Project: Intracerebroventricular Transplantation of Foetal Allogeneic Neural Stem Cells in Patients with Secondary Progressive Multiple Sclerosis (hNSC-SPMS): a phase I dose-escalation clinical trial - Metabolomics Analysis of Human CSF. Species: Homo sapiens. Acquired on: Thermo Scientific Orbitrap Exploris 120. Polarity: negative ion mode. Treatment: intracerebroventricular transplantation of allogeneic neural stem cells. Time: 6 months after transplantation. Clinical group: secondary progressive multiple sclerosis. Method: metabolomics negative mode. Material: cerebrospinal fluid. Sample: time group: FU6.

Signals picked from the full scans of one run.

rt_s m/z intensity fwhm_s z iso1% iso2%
43 788.9379 2.8e5 4 - - -
43 386.9430 2.4e5 7 - - -
43 127.0379 2.1e5 7 - - -
43 740.9792 1.9e5 2 - - -
43 420.9330 1.3e5 3 - - -
44 75.0088 1.1e6 5 - - -
44 100.0098 3.3e5 8 - - -
44 221.0020 2.5e5 3 - - -
44 738.9135 2.4e5 6 - - -
44 585.9655 1.9e5 4 - - -
44 712.9841 1.7e5 4 - - -
44 408.9694 1.6e5 2 - - -
44 462.1164 1.6e5 2 - - -
44 74.9619 1.4e5 2 - - -
44 844.9639 1.0e6 6 - - -
44 668.9773 6.6e5 6 1 28 -
44 126.9647 6.6e5 75 - - -
44 709.9788 6.3e5 4 - - -
44 579.9664 4.9e5 6 2 47 -
44 587.4761 4.8e5 6 - - -
44 635.9908 3.6e5 3 - - -
44 726.9324 3.3e5 6 - - -
44 619.4527 3.3e5 5 - - -
44 713.4362 2.5e5 5 - - -
44 628.9660 2.2e5 4 - - -
44 635.9491 2.2e5 3 - - -
44 775.4435 2.1e5 2 - - -
44 736.9243 2.1e5 6 - - -
44 553.0117 1.9e5 7 - - -
44 613.9602 1.9e5 5 - - -
44 443.0138 1.9e5 2 - - -
44 626.9667 1.9e5 4 - - -
44 452.9957 1.3e5 2 - - -
44 84.9907 1.1e6 8 - - -
44 248.9968 9.7e5 6 - - -
44 721.9592 7.7e5 6 - - -
44 688.9732 6.3e5 6 - - -
44 632.9489 5.9e5 6 - - -
44 553.9882 5.4e5 3 - - -
44 741.9554 5.4e5 2 - - -
44 510.0252 5.3e5 8 - - -
44 354.9611 5.3e5 4 - - -
44 908.9177 5.2e5 6 1 54 -
44 950.9279 5.1e5 6 - - -
44 673.9503 4.9e5 3 - - -
44 926.9669 4.9e5 7 - - -
44 615.9913 4.6e5 4 - - -
44 682.9739 4.0e5 4 - - -
44 729.9749 3.6e5 3 - - -
44 483.9658 3.3e5 5 - - -
44 921.9074 3.0e5 2 - - -
44 966.9588 2.8e5 3 - - -
44 562.9261 2.7e5 5 - - -
44 754.9734 2.6e5 7 - - -
44 897.9456 2.4e5 2 - - -
44 546.9624 2.2e5 5 - - -
44 900.9298 2.1e5 6 - - -
44 546.9783 1.9e5 3 - - -
44 544.9636 1.8e5 4 - - -
44 600.4631 1.5e5 3 - - -
44 802.9534 1.1e6 6 - - -
44 478.9748 1.0e6 8 - - -
44 182.9887 8.3e5 10 - - -
44 360.9895 8.2e5 7 - - -
44 591.9471 5.8e5 6 - - -
44 620.9681 5.3e5 6 - - -
44 774.9416 5.0e5 6 1 34 -
44 594.9612 4.1e5 2 - - -
44 748.9457 4.0e5 3 - - -
44 538.9648 3.6e5 6 - - -
44 693.4399 2.9e5 5 - - -
44 870.9404 2.5e5 6 - - -
44 606.9984 2.3e5 5 - - -
44 576.9519 2.0e5 8 - - -
44 505.4728 1.8e5 6 - - -
45 166.9938 1.2e6 7 - - -
45 232.9656 7.8e5 9 - - -
45 493.9939 6.6e5 7 1 46 -
45 518.9674 6.1e5 8 - - -
45 666.9424 5.5e5 6 - - -
45 100.9856 5.1e5 7 - - -
45 635.9630 3.9e5 6 - - -
45 524.9958 3.8e5 7 - - -
45 570.9418 3.5e5 6 - - -
45 278.9865 3.3e5 8 - - -
45 729.9464 3.3e5 5 - - -
45 664.9254 3.2e5 6 - - -
45 708.9408 3.1e5 5 - - -
45 779.9147 2.8e5 5 - - -
45 572.9755 2.7e5 4 - - -
45 722.4611 2.6e5 6 2 91 -
45 787.4243 2.5e5 5 2 124 -
45 818.9269 2.5e5 6 - - -
45 696.9602 2.3e5 6 - - -
45 933.8862 2.3e5 4 - - -
45 509.9437 2.2e5 5 - - -
45 332.0034 2.2e5 4 - - -
45 599.9338 2.0e5 5 - - -
45 742.4578 1.9e5 5 - - -
45 615.9541 1.9e5 5 - - -
